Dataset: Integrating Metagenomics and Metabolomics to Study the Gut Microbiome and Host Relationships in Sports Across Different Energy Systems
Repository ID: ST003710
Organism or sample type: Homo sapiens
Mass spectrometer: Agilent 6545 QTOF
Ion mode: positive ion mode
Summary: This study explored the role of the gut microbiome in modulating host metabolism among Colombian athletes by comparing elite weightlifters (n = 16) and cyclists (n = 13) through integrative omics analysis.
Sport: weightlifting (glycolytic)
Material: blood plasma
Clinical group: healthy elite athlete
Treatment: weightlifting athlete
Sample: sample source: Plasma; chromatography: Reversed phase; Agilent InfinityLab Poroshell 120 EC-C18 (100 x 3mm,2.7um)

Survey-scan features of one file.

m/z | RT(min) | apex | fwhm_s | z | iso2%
718.589 | 15.08 | 2.4e3 | 6 | - | -
561.488 | 15.08 | 2.4e3 | 27 | - | -
151.149 | 15.08 | 2.3e3 | 5 | - | -
631.454 | 15.08 | 2.2e3 | 18 | - | -
575.393 | 15.08 | 2.1e3 | 5 | - | -
629.440 | 15.08 | 1.9e3 | 22 | - | -
298.380 | 15.08 | 1.5e3 | 40 | - | -
137.133 | 15.09 | 6.8e3 | 4 | - | -
406.330 | 15.09 | 6.2e3 | 9 | - | -
515.372 | 15.09 | 5.3e3 | 7 | - | -
467.374 | 15.09 | 5.1e3 | 13 | 1 | -
69.070 | 15.09 | 4.7e3 | 5 | - | -
477.356 | 15.09 | 4.2e3 | 8 | - | -
447.346 | 15.09 | 4.0e3 | 51 | - | -
633.471 | 15.09 | 4.0e3 | 15 | - | -
441.298 | 15.09 | 3.9e3 | 20 | - | -
461.324 | 15.09 | 3.6e3 | 5 | - | -
485.386 | 15.09 | 2.9e3 | 10 | - | -
475.379 | 15.09 | 2.8e3 | 9 | - | -
437.364 | 15.09 | 2.6e3 | 4 | - | -
599.465 | 15.09 | 2.6e3 | 12 | - | -
560.403 | 15.09 | 2.5e3 | 24 | - | -
589.445 | 15.09 | 2.5e3 | 36 | - | -
562.418 | 15.09 | 2.4e3 | 5 | - | -
578.418 | 15.09 | 2.3e3 | 6 | - | -
399.251 | 15.09 | 2.2e3 | 76 | - | -
559.473 | 15.09 | 2.2e3 | 53 | - | -
271.320 | 15.09 | 2.1e3 | 49 | - | -
485.356 | 15.09 | 1.7e3 | 13 | - | -
354.337 | 15.11 | 5.6e3 | 11 | - | -
519.405 | 15.11 | 5.1e3 | 11 | 1 | -
473.324 | 15.11 | 4.9e3 | 4 | - | -
415.321 | 15.11 | 4.3e3 | 4 | - | -
337.311 | 15.11 | 4.0e3 | 9 | - | -
543.402 | 15.11 | 3.7e3 | 6 | - | -
431.353 | 15.11 | 2.7e3 | 10 | - | -
579.498 | 15.11 | 2.6e3 | 30 | - | -
563.428 | 15.11 | 2.3e3 | 18 | - | -
395.363 | 15.11 | 2.3e3 | 4 | - | -
129.018 | 15.11 | 2.1e3 | 62 | - | -
579.423 | 15.11 | 2.0e3 | 4 | - | -
503.376 | 15.11 | 1.9e3 | 28 | - | -
504.412 | 15.11 | 1.8e3 | 9 | - | -
631.482 | 15.11 | 1.5e3 | 18 | - | -
98.972 | 15.11 | 1.5e3 | 9 | - | -
774.565 | 15.13 | 7.2e3 | 44 | - | -
449.363 | 15.13 | 6.8e3 | 9 | 1 | -
339.163 | 15.13 | 6.8e3 | 4 | - | -
263.237 | 15.13 | 6.3e3 | 5 | - | -
820.584 | 15.13 | 5.3e3 | 18 | - | -
552.484 | 15.13 | 3.7e3 | 14 | 1 | -
490.359 | 15.13 | 3.4e3 | 8 | - | -
89.060 | 15.13 | 3.1e3 | 59 | - | -
299.258 | 15.13 | 3.0e3 | 7 | - | -
597.511 | 15.13 | 2.5e3 | 27 | - | -
846.599 | 15.13 | 2.4e3 | 50 | - | -
338.378 | 15.13 | 2.1e3 | 11 | - | -
477.393 | 15.13 | 2.0e3 | 21 | - | -
393.321 | 15.13 | 1.8e3 | 8 | - | -
846.540 | 15.14 | 6.0e3 | 45 | 1 | -
776.522 | 15.14 | 3.8e3 | 8 | 1 | -
835.661 | 15.14 | 3.7e3 | 26 | - | -
337.201 | 15.14 | 3.7e3 | 8 | - | -
828.602 | 15.14 | 3.3e3 | 10 | - | -
814.572 | 15.14 | 2.9e3 | 32 | 1 | -
852.554 | 15.14 | 2.9e3 | 34 | - | -
822.596 | 15.14 | 2.6e3 | 11 | - | -
776.571 | 15.14 | 2.6e3 | 80 | - | -
848.646 | 15.14 | 2.5e3 | 5 | - | -
824.649 | 15.14 | 2.2e3 | 45 | - | -
161.133 | 15.14 | 2.1e3 | 10 | - | -
585.476 | 15.14 | 2.0e3 | 8 | - | -
405.373 | 15.14 | 1.9e3 | 14 | - | -
860.613 | 15.14 | 1.5e3 | 22 | - | -
838.677 | 15.14 | 1.5e3 | 10 | - | -
757.620 | 15.16 | 6.9e3 | 120 | - | -
797.590 | 15.16 | 6.7e3 | 13 | - | -
790.618 | 15.16 | 6.2e3 | 55 | - | -
798.610 | 15.16 | 4.4e3 | 13 | - | -
537.414 | 15.16 | 4.1e3 | 9 | - | -
755.575 | 15.16 | 3.8e3 | 15 | - | -
747.573 | 15.16 | 2.8e3 | 27 | - | -
465.357 | 15.16 | 2.3e3 | 22 | - | -
721.559 | 15.16 | 2.3e3 | 10 | - | -
433.369 | 15.16 | 2.2e3 | 12 | - | -
512.414 | 15.16 | 1.4e3 | 8 | - | -
793.652 | 15.16 | 1.4e3 | 6 | - | -
850.607 | 15.16 | 1.3e3 | 13 | - | -
463.340 | 15.18 | 6.2e3 | 12 | - | -
347.280 | 15.18 | 3.4e3 | 6 | - | -
707.542 | 15.18 | 2.8e3 | 64 | - | -
352.340 | 15.18 | 1.8e3 | 22 | - | -
171.138 | 15.18 | 1.7e3 | 5 | - | -
541.449 | 15.18 | 1.6e3 | 16 | - | -
319.299 | 15.19 | 3.1e3 | 13 | - | -
628.376 | 15.19 | 2.6e3 | 30 | - | -
779.575 | 15.19 | 2.2e3 | 10 | - | -
866.499 | 15.19 | 1.7e3 | 17 | - | -
850.665 | 15.19 | 1.6e3 | 16 | - | -
854.461 | 15.19 | 1.4e3 | 14 | - | -
